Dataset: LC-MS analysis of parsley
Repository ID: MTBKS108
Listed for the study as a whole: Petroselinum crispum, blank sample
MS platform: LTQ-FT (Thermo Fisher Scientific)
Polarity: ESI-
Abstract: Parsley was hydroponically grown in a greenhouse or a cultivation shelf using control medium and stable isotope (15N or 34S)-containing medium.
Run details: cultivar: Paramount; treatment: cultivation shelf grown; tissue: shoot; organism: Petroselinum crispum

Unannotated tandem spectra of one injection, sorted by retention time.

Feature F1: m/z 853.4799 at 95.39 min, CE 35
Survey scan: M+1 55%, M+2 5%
Large (> 30 %) | 807.211 / 835.357 / 621.990 / 817.769 / 619.937
Medium (5–30 %) | 699.599 / 611.243 / 681.350 / 648.736 / 765.172 / 809.771 / 503.573 / 745.182 / 821.681 / 575.192 / 793.578 / 769.377 / 691.474

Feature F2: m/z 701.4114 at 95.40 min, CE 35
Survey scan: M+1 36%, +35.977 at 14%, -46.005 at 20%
Large (> 30 %) | 655.096 / 683.850
Medium (5–30 %) | 685.694 / 683.094 / 445.290 / 447.451 / 692.435 / 681.194 / 575.701 / 463.064 / 483.379 / 448.372
Small (≤ 5 %) | 423.393 / 684.498 / 429.242 / 669.143 / 665.429 / 686.849

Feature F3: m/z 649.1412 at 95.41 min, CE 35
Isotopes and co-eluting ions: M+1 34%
Large (> 30 %) | 605.249
Medium (5–30 %) | 630.365 / 594.528 / 612.739 / 631.327 / 277.277
Small (≤ 5 %) | 540.484 / 576.639 / 389.254 / 593.421 / 586.469 / 545.253 / 563.238 / 565.086 / 357.372 / 450.899 / 603.563

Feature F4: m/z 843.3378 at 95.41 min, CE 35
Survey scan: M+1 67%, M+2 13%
Large (> 30 %) | 667.441 / 487.294 / 668.345 / 443.366 / 635.439 / 341.251 / 826.644 / 653.611 / 636.341 / 587.275 / 799.550
Medium (5–30 %) | 588.269 / 801.312 / 488.421 / 444.290 / 256.144 / 514.316 / 355.110

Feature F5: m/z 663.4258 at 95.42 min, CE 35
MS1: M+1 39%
Large (> 30 %) | 600.393 / 618.253 / 647.368 / 542.279
Medium (5–30 %) | 646.301 / 585.876 / 371.162 / 649.120 / 559.045 / 523.683 / 560.052 / 620.450 / 628.740 / 533.463 / 631.879 / 553.821 / 418.821 / 536.790

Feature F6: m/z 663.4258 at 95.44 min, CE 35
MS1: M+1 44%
Large (> 30 %) | 618.508 / 560.280 / 646.061
Medium (5–30 %) | 649.220 / 600.303 / 502.511 / 524.290 / 484.542 / 520.451 / 483.657 / 522.165 / 620.233 / 559.286 / 542.626 / 628.133 / 356.073 / 466.406 / 506.201

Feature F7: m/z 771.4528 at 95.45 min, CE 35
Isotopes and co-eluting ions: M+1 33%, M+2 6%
Large (> 30 %) | 733.352 / 291.047 / 726.497 / 703.112 / 765.748 / 447.332 / 285.218 / 753.738 / 607.311 / 753.099 / 739.929 / 679.447 / 734.898 / 404.477 / 339.272 / 577.626 / 485.261 / 754.340

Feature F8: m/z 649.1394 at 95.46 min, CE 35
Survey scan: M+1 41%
Large (> 30 %) | 605.270 / 631.220 / 277.303
Medium (5–30 %) | 603.648 / 612.533 / 354.387 / 291.163 / 569.387 / 591.669 / 595.608 / 480.872 / 389.139
Small (≤ 5 %) | 589.462 / 575.332 / 427.988 / 594.211 / 325.356 / 283.920

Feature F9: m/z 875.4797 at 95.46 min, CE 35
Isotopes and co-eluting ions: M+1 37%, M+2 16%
Large (> 30 %) | 705.541 / 857.640 / 865.881 / 275.279
Medium (5–30 %) | 759.162 / 779.637 / 467.350 / 681.428 / 544.370 / 830.954 / 317.373 / 813.046 / 549.746 / 537.226 / 353.076 / 840.003 / 687.612 / 615.597

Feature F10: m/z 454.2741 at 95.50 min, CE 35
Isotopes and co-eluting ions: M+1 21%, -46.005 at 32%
Large (> 30 %) | 408.356
Medium (5–30 %) | 435.944
Small (≤ 5 %) | 436.708

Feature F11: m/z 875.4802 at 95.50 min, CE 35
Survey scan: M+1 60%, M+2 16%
Large (> 30 %) | 705.534 / 275.113 / 857.720
Medium (5–30 %) | 713.371 / 701.156 / 830.763 / 597.366 / 831.898 / 475.520 / 814.488 / 729.336 / 763.015 / 717.488 / 517.571 / 327.154 / 621.876 / 665.356 / 318.969

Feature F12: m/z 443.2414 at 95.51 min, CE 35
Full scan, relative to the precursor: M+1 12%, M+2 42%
Large (> 30 %) | 387.350 / 399.419 / 425.369 / 353.286 / 293.121 / 407.389 / 389.471 / 400.835
Medium (5–30 %) | 277.214 / 397.229 / 253.130 / 355.120 / 261.195 / 357.715 / 335.257 / 323.848 / 385.013 / 424.491

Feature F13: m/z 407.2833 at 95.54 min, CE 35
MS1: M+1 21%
Large (> 30 %) | 389.306
Medium (5–30 %) | 343.328
Small (≤ 5 %) | 329.368

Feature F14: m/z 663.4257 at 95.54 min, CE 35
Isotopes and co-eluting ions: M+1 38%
Large (> 30 %) | 619.150 / 649.304 / 601.446 / 629.400 / 618.024 / 647.402
Medium (5–30 %) | 323.378 / 585.130 / 650.269 / 609.468 / 586.920 / 607.573 / 619.847 / 597.321 / 621.218 / 485.718 / 561.721 / 523.741

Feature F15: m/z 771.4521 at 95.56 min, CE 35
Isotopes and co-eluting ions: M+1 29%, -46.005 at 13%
Large (> 30 %) | 753.497 / 727.028 / 711.882 / 725.338 / 679.189 / 355.357 / 279.330
Medium (5–30 %) | 754.372 / 685.567 / 745.204 / 664.773 / 561.072 / 729.446 / 625.492 / 739.512 / 733.799 / 529.545 / 607.647

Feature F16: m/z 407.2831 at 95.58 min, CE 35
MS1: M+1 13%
Large (> 30 %) | 389.342
Medium (5–30 %) | 343.381
Small (≤ 5 %) | 329.383

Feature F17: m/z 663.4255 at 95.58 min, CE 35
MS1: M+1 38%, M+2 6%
Large (> 30 %) | 619.291 / 561.150
Medium (5–30 %) | 647.304 / 650.355 / 543.280 / 585.724 / 433.390 / 601.402 / 627.282 / 629.381 / 621.189 / 446.931 / 591.343 / 581.824 / 649.241 / 377.750 / 219.239 / 521.558

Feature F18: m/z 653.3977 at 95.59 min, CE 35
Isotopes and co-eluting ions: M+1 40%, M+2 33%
Large (> 30 %) | 585.507 / 387.441 / 634.765 / 577.222 / 249.177 / 617.504 / 500.246 / 278.895 / 637.351 / 277.090
Medium (5–30 %) | 635.603 / 501.408 / 375.714 / 581.304 / 313.205 / 519.047 / 607.081 / 638.626

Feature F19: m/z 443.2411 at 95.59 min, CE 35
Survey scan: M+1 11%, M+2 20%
Large (> 30 %) | 293.055 / 387.352 / 425.428 / 399.381 / 424.661 / 355.347
Medium (5–30 %) | 351.281 / 343.098 / 389.350 / 307.134 / 397.377 / 253.167 / 385.382 / 157.061 / 241.275 / 225.245 / 395.485 / 415.199

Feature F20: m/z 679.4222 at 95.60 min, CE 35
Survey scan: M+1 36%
Large (> 30 %) | 636.188 / 616.473 / 277.050
Medium (5–30 %) | 447.291 / 558.448 / 430.363 / 401.455 / 354.085 / 383.279 / 644.727 / 634.477 / 432.053 / 278.080 / 211.228 / 633.827 / 482.344 / 663.812 / 514.086

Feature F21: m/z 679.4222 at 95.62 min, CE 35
Large (> 30 %) | 636.150 / 634.410 / 616.478
Medium (5–30 %) | 211.009 / 401.309 / 419.197 / 636.859 / 557.979 / 451.440 / 662.404 / 523.464 / 420.106 / 486.351 / 576.407 / 212.214 / 653.055 / 602.633 / 536.542

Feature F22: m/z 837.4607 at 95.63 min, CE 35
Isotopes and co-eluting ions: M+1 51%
Large (> 30 %) | 790.528 / 791.213 / 791.844 / 277.224
Medium (5–30 %) | 773.581 / 818.872 / 371.421 / 776.245 / 745.431 / 793.226 / 763.966 / 693.179 / 513.335 / 759.443 / 675.285 / 656.995 / 559.507 / 719.676

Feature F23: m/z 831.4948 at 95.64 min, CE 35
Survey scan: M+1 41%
Large (> 30 %) | 537.326 / 575.475
Medium (5–30 %) | 813.705 / 761.475 / 693.435 / 762.528 / 538.336 / 555.598 / 651.622 / 641.419 / 599.777 / 729.809 / 279.260 / 733.812 / 734.554 / 721.369 / 593.433 / 637.502

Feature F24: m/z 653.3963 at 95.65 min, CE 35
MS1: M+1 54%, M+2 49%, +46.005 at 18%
Large (> 30 %) | 635.247 / 591.363 / 585.314 / 570.004 / 647.383 / 203.044 / 577.331 / 568.888 / 597.317 / 607.478 / 637.517 / 609.524
Medium (5–30 %) | 621.392 / 409.454 / 453.286 / 389.481 / 623.197 / 617.691

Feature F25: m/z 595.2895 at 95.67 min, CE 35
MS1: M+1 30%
Large (> 30 %) | 315.065 / 240.946 / 530.963 / 223.120
Medium (5–30 %) | 279.252 / 461.063 / 405.325 / 339.323 / 577.560 / 441.427 / 550.530 / 255.077 / 535.925 / 549.357 / 551.465 / 340.415 / 559.770 / 333.136

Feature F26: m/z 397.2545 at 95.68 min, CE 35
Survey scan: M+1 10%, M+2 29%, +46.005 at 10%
Large (> 30 %) | 379.242 / 343.370 / 325.294 / 361.161
Medium (5–30 %) | 339.338 / 351.165 / 299.112 / 313.062 / 353.436 / 325.934 / 380.347 / 355.169 / 253.176 / 194.889 / 263.211 / 137.026 / 268.913 / 311.275

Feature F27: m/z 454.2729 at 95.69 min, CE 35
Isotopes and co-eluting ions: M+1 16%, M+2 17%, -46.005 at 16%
Large (> 30 %) | 408.380
Small (≤ 5 %) | 436.075

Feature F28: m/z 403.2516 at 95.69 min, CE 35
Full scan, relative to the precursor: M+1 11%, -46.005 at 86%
Large (> 30 %) | 387.382 / 385.208
Medium (5–30 %) | 339.357 / 172.972 / 148.956 / 357.333 / 344.725 / 150.815 / 331.041
Small (≤ 5 %) | 135.008 / 358.250 / 343.251 / 137.071 / 318.974 / 212.919 / 281.048 / 144.906 / 223.237

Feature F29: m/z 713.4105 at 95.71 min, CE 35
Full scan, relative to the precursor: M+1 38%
Large (> 30 %) | 667.216 / 277.238
Medium (5–30 %) | 459.485 / 385.186 / 388.452 / 513.122 / 389.399 / 655.572 / 695.104 / 300.138 / 697.299
Small (≤ 5 %) | 676.961 / 563.249 / 647.553 / 235.034 / 407.056 / 557.862 / 432.474

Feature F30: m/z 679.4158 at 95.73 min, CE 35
Large (> 30 %) | 636.368 / 616.400 / 278.277 / 277.334
Medium (5–30 %) | 662.149 / 634.540 / 557.284 / 513.409 / 362.325 / 402.150 / 210.931 / 539.374 / 401.168 / 522.430 / 598.225 / 212.173 / 419.144 / 397.081

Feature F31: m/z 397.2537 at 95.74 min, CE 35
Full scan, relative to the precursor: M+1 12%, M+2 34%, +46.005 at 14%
Large (> 30 %) | 343.377 / 379.137 / 353.256 / 359.136 / 380.089 / 355.080
Medium (5–30 %) | 296.718 / 131.071 / 351.167 / 360.980 / 312.323 / 327.873 / 215.233 / 262.976 / 194.967 / 238.927 / 345.289 / 188.211

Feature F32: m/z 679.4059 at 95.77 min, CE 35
Large (> 30 %) | 277.306 / 635.386 / 615.395 / 633.464
Medium (5–30 %) | 451.287 / 419.196 / 429.419 / 401.199 / 557.259 / 249.233 / 513.325 / 661.117 / 539.523 / 447.153 / 632.751 / 253.185 / 499.325 / 211.098

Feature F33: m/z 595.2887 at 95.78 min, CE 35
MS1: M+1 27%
Large (> 30 %) | 315.253 / 279.314
Medium (5–30 %) | 531.146 / 241.255 / 223.053 / 577.917 / 297.248 / 333.085 / 576.199 / 577.302 / 551.336 / 346.053 / 515.358 / 558.338 / 535.105
Small (≤ 5 %) | 317.296 / 345.226 / 540.541

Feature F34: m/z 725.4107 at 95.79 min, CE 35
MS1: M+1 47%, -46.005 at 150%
Large (> 30 %) | 680.051
Medium (5–30 %) | 708.348 / 565.678 / 663.712 / 473.483 / 389.436 / 709.573 / 680.685 / 707.565 / 650.158 / 514.347 / 567.489 / 456.405 / 622.373 / 524.470 / 293.202 / 249.255 / 471.658

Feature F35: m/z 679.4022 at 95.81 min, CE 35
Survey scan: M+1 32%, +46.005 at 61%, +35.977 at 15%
Large (> 30 %) | 277.278 / 635.304 / 401.378 / 615.278
Medium (5–30 %) | 513.224 / 633.260 / 211.182 / 419.246 / 557.427 / 661.296 / 447.222 / 539.408 / 485.160 / 614.592
Small (≤ 5 %) | 443.515 / 451.299 / 252.940 / 499.469

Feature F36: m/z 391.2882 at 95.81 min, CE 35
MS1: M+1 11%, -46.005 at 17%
Large (> 30 %) | 345.278 / 373.239
Medium (5–30 %) | 337.185 / 327.223 / 372.301
Small (≤ 5 %) | 374.287 / 347.242 / 375.407 / 371.310

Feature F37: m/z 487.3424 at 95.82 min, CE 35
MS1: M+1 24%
Large (> 30 %) | 425.401
Medium (5–30 %) | 443.419
Small (≤ 5 %) | 469.491 / 409.385

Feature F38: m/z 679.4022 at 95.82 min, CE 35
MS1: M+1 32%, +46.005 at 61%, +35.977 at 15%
Large (> 30 %) | 277.348 / 634.177 / 636.216 / 401.109 / 616.379
Medium (5–30 %) | 211.256 / 419.455 / 598.518 / 514.089 / 565.563 / 402.234 / 558.392 / 272.266 / 430.192 / 639.381 / 420.221 / 662.645 / 253.265

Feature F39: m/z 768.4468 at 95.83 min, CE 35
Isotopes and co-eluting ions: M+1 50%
Large (> 30 %) | 293.308 / 311.288 / 490.231 / 267.238
Medium (5–30 %) | 474.333 / 724.028 / 745.757 / 447.294 / 768.442 / 249.191 / 765.695 / 750.255 / 677.558 / 639.740 / 275.248 / 761.636 / 736.467
Small (≤ 5 %) | 481.311

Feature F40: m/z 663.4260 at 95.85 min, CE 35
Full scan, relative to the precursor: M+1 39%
Large (> 30 %) | 617.402
Medium (5–30 %) | 541.383 / 559.340 / 483.440 / 599.225
Small (≤ 5 %) | 447.233 / 501.440 / 523.312 / 619.289 / 581.390

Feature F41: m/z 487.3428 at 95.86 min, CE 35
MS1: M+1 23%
Large (> 30 %) | 425.388
Medium (5–30 %) | 443.435
Small (≤ 5 %) | 409.502 / 469.386

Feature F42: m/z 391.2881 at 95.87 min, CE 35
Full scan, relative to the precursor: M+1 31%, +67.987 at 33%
Large (> 30 %) | 345.244 / 373.418
Medium (5–30 %) | 327.366 / 372.798 / 374.270 / 337.189
Small (≤ 5 %) | 347.288 / 309.207

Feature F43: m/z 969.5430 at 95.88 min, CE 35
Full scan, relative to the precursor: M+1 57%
Large (> 30 %) | 626.287 / 925.212 / 946.735 / 396.875 / 872.072 / 698.893
Medium (5–30 %) | 821.459 / 952.838 / 637.773

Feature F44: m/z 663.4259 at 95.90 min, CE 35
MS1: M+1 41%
Large (> 30 %) | 617.399 / 541.325
Medium (5–30 %) | 483.349 / 559.305 / 599.467 / 523.431 / 581.548 / 447.392
Small (≤ 5 %) | 279.310

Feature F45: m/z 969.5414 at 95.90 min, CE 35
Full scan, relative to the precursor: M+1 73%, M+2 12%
Large (> 30 %) | 950.981 / 885.241 / 953.005 / 937.532 / 626.821
Medium (5–30 %) | 941.708 / 926.034 / 817.840 / 639.576 / 822.519 / 669.241 / 860.654 / 445.076

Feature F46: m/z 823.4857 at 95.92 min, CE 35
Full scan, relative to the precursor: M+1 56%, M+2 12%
Large (> 30 %) | 786.656 / 787.735 / 709.695
Medium (5–30 %) | 804.952 / 761.582 / 610.464 / 509.449 / 571.083 / 569.648 / 697.574 / 672.275 / 341.099 / 355.132 / 806.066 / 755.457 / 798.400 / 793.023 / 777.920

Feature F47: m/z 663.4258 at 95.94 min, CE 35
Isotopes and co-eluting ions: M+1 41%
Large (> 30 %) | 618.213
Medium (5–30 %) | 542.337 / 541.409 / 646.087 / 484.460 / 601.433 / 600.032 / 502.345
Small (≤ 5 %) | 596.322 / 535.388 / 524.366 / 648.188 / 448.340 / 620.590 / 618.865 / 647.353 / 598.676 / 580.124

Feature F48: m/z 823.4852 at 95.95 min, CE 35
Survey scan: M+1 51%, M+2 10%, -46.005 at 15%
Large (> 30 %) | 777.323 / 805.518 / 409.313 / 668.079 / 739.461 / 731.989 / 533.471 / 779.681 / 303.290 / 786.790 / 499.320 / 554.246 / 755.131
Medium (5–30 %) | 492.307 / 537.105 / 555.199 / 720.445 / 511.279

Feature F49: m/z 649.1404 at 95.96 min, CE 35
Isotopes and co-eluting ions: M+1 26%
Large (> 30 %) | 605.275
Medium (5–30 %) | 631.601 / 629.346 / 594.609 / 604.266 / 593.126 / 588.178 / 572.123 / 589.479 / 269.090 / 494.402 / 621.719 / 610.507 / 581.448 / 345.230
Small (≤ 5 %) | 520.482 / 233.202 / 410.030

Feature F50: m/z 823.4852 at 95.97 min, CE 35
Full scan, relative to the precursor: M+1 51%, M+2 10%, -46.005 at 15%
Large (> 30 %) | 778.058 / 805.790 / 806.493 / 756.147 / 692.655 / 787.633 / 365.251 / 572.471 / 269.222 / 746.660 / 494.301
Medium (5–30 %) | 680.155 / 788.627 / 778.702 / 779.745 / 666.565 / 479.347
Small (≤ 5 %) | 759.477

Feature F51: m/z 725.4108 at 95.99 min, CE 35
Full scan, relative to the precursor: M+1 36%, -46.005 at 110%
Large (> 30 %) | 679.175
Medium (5–30 %) | 707.189 / 277.338 / 513.310 / 708.311
Small (≤ 5 %) | 601.179 / 652.859 / 557.207 / 311.310 / 723.659 / 401.149 / 695.367 / 247.157 / 655.498 / 681.269

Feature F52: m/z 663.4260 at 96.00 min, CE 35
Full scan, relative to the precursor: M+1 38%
Large (> 30 %) | 618.442
Medium (5–30 %) | 542.549 / 541.544 / 600.390 / 617.836 / 560.428 / 649.298 / 628.580 / 524.518 / 627.481
Small (≤ 5 %) | 606.868 / 620.570 / 287.340 / 565.825 / 529.257 / 408.188 / 484.745 / 391.115

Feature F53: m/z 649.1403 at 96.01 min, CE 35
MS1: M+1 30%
Large (> 30 %) | 605.242
Medium (5–30 %) | 631.140 / 631.860 / 603.308 / 594.329 / 605.864 / 591.558 / 581.493 / 592.641 / 602.501 / 251.064 / 385.388 / 544.085
Small (≤ 5 %) | 564.534 / 321.216 / 439.315 / 585.515 / 542.665

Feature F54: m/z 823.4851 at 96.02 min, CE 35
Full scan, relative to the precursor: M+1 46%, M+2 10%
Large (> 30 %) | 297.215 / 769.643 / 778.114 / 786.529 / 788.810 / 413.423 / 365.349 / 494.109 / 778.789 / 806.718 / 683.971 / 755.740 / 760.911 / 805.192 / 787.702 / 476.691 / 349.390 / 681.219

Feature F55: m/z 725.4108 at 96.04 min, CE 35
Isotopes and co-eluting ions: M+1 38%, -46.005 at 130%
Large (> 30 %) | 679.245
Medium (5–30 %) | 277.340 / 707.294
Small (≤ 5 %) | 401.299 / 681.231 / 513.152

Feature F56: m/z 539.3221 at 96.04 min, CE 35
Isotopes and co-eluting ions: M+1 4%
Large (> 30 %) | 521.000 / 524.558 / 437.459 / 387.211
Medium (5–30 %) | 431.303 / 521.651 / 355.312 / 471.415 / 479.136 / 377.198 / 307.223 / 453.696 / 523.564 / 299.310 / 243.185 / 321.033 / 399.172 / 522.759

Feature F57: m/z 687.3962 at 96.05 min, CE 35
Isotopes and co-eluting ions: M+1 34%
Large (> 30 %) | 514.926 / 641.168 / 641.902 / 623.052 / 669.282 / 433.281 / 555.192 / 361.133 / 643.426
Medium (5–30 %) | 671.092 / 515.556 / 670.168 / 603.331 / 339.325 / 235.235 / 575.120 / 585.599 / 672.442

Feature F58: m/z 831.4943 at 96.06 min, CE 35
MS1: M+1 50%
Large (> 30 %) | 537.456 / 575.315
Medium (5–30 %) | 538.471 / 761.691 / 733.343 / 815.823 / 637.680 / 785.474 / 281.188 / 762.553 / 775.874 / 665.824 / 811.238 / 679.527 / 576.476 / 721.582 / 381.184 / 706.101

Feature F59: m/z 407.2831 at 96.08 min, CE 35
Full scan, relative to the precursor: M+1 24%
Large (> 30 %) | 389.351
Medium (5–30 %) | 343.403

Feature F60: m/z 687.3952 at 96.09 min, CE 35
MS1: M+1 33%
Large (> 30 %) | 279.262 / 515.112 / 623.090 / 641.722
Medium (5–30 %) | 537.014 / 215.070 / 487.532 / 475.877 / 669.013 / 433.332 / 669.640 / 317.050 / 285.213 / 408.965 / 417.300 / 428.390 / 360.847 / 555.513

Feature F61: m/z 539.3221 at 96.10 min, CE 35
Large (> 30 %) | 521.401 / 503.375 / 261.165 / 465.021
Medium (5–30 %) | 495.330 / 476.673 / 511.947 / 243.020 / 433.321 / 504.104 / 482.369 / 493.269 / 523.757 / 406.166 / 239.018 / 423.498 / 471.821 / 505.804

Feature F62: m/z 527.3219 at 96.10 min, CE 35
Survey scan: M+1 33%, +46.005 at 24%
Large (> 30 %) | 509.325 / 510.381
Medium (5–30 %) | 443.164 / 483.336 / 342.926
Small (≤ 5 %) | 481.473 / 346.936 / 372.271 / 493.654 / 225.111 / 467.449 / 393.232 / 454.343

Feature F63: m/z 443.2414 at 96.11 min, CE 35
Large (> 30 %) | 425.186 / 387.410 / 353.342 / 293.082 / 337.047 / 397.068 / 424.478
Medium (5–30 %) | 185.053 / 281.034 / 413.383 / 289.157 / 399.341 / 311.087 / 241.253 / 324.011 / 355.426 / 383.037 / 313.257

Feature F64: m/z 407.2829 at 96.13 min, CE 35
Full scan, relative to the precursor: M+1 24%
Large (> 30 %) | 389.333
Medium (5–30 %) | 343.354
Small (≤ 5 %) | 329.398

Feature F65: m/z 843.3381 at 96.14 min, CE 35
Large (> 30 %) | 667.354 / 487.307 / 653.473
Medium (5–30 %) | 635.610 / 473.258 / 807.197 / 697.628 / 649.356 / 824.819 / 351.170 / 355.244 / 545.666 / 288.951 / 306.926 / 443.458 / 827.916 / 759.314 / 799.377

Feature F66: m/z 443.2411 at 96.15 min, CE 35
Large (> 30 %) | 387.477 / 397.157 / 407.332 / 388.817 / 373.975 / 424.843
Medium (5–30 %) | 293.082 / 399.403 / 353.347 / 409.302 / 242.902 / 337.341 / 381.691 / 414.921 / 279.300 / 311.143 / 211.146 / 341.257

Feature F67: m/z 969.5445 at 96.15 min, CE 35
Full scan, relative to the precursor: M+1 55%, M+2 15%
Large (> 30 %) | 707.423 / 924.094 / 952.055 / 953.092 / 868.461 / 597.491
Medium (5–30 %) | 936.070 / 934.878 / 566.519 / 840.202 / 895.122

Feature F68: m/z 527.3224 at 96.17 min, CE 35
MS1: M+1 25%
Large (> 30 %) | 510.156 / 511.165
Medium (5–30 %) | 443.953 / 484.186
Small (≤ 5 %) | 449.660 / 492.529 / 482.451 / 286.298 / 281.326

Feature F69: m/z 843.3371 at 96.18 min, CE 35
Large (> 30 %) | 667.260 / 487.441 / 799.488 / 653.291
Medium (5–30 %) | 635.307 / 825.647 / 472.875 / 697.769 / 443.347 / 769.281 / 645.246 / 265.232 / 271.232 / 362.901 / 837.248 / 758.896 / 824.334 / 428.968

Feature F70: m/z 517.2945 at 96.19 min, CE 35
Large (> 30 %) | 499.494 / 463.531 / 473.358
Medium (5–30 %) | 481.514 / 447.095 / 474.555 / 327.239 / 487.063 / 444.888 / 436.463 / 319.193 / 362.421 / 266.879 / 425.423 / 455.521 / 500.478 / 268.915 / 423.177

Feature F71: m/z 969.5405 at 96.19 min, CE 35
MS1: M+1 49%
Large (> 30 %) | 626.380 / 952.766 / 611.962 / 640.713 / 908.762 / 702.964 / 728.016 / 632.514 / 880.217 / 513.483 / 843.622
Medium (5–30 %) | 557.316 / 826.040 / 938.441 / 926.231

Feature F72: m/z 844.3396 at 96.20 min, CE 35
Large (> 30 %) | 667.400 / 653.542 / 487.411 / 668.155 / 635.398 / 654.543 / 488.286 / 355.241 / 807.729 / 473.433
Medium (5–30 %) | 825.933 / 697.389 / 443.969 / 775.410 / 689.556 / 705.403 / 799.585 / 827.252

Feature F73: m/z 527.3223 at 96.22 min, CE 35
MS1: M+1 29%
Large (> 30 %) | 510.360
Medium (5–30 %) | 511.285 / 484.419 / 400.164 / 395.299 / 272.965 / 398.168
Small (≤ 5 %) | 474.522 / 490.347 / 378.365 / 274.774

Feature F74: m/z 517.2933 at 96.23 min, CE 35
Large (> 30 %) | 463.409 / 499.510
Medium (5–30 %) | 459.416 / 429.233 / 297.317 / 473.815 / 420.870 / 281.232 / 445.530 / 500.139
Small (≤ 5 %) | 501.737 / 489.324 / 455.743 / 457.287 / 165.097 / 242.907 / 316.294 / 502.484
